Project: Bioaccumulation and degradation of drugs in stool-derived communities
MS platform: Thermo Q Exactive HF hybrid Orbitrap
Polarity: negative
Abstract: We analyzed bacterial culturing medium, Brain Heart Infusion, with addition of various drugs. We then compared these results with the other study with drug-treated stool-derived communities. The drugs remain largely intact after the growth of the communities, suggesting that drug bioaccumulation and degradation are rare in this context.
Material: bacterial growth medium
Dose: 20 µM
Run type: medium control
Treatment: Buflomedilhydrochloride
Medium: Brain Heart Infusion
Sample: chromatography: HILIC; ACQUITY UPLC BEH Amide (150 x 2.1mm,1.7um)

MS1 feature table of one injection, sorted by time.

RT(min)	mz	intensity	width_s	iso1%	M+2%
0.59	71.013	2.4e5	5	-	-
0.59	264.019	2.2e5	9	-	-
0.59	199.978	1.9e5	3	-	-
0.59	385.160	1.4e5	7	-	-
0.60	271.167	9.1e5	6	15	-
0.60	197.045	7.0e5	7	-	-
0.60	182.009	6.7e5	5	-	-
0.60	159.066	4.8e5	3	-	-
0.60	180.981	4.2e5	8	-	-
0.60	279.108	3.9e5	3	-	-
0.60	174.059	3.5e5	6	-	-
0.60	301.974	3.3e5	3	-	-
0.60	317.172	3.2e5	5	-	-
0.60	257.984	3.0e5	3	-	-
0.60	207.051	3.0e5	4	-	-
0.60	244.029	2.2e5	4	-	-
0.60	168.066	1.8e5	9	-	-
0.60	275.039	1.8e5	4	-	-
0.60	321.147	1.6e5	8	-	-
0.60	217.071	1.6e5	5	-	-
0.60	301.091	1.6e5	2	-	-
0.60	71.049	1.4e5	3	-	-
0.60	179.046	1.3e5	4	-	-
0.60	305.151	1.3e5	8	-	-
0.60	124.987	1.2e5	12	-	-
0.61	186.023	1.2e6	4	9	-
0.61	260.970	1.2e6	3	-	-
0.61	229.033	8.6e5	3	-	-
0.61	255.129	8.2e5	3	-	-
0.61	257.114	7.1e5	5	13	-
0.61	323.099	5.7e5	2	-	-
0.61	260.112	4.2e5	7	-	-
0.61	295.085	3.6e5	3	-	-
0.61	199.072	3.3e5	2	-	-
0.61	451.293	2.7e5	4	-	-
0.61	377.017	2.7e5	2	-	-
0.61	250.942	2.6e5	3	-	-
0.61	333.028	2.5e5	3	-	-
0.61	345.080	2.5e5	2	-	-
0.61	123.019	2.4e5	3	-	-
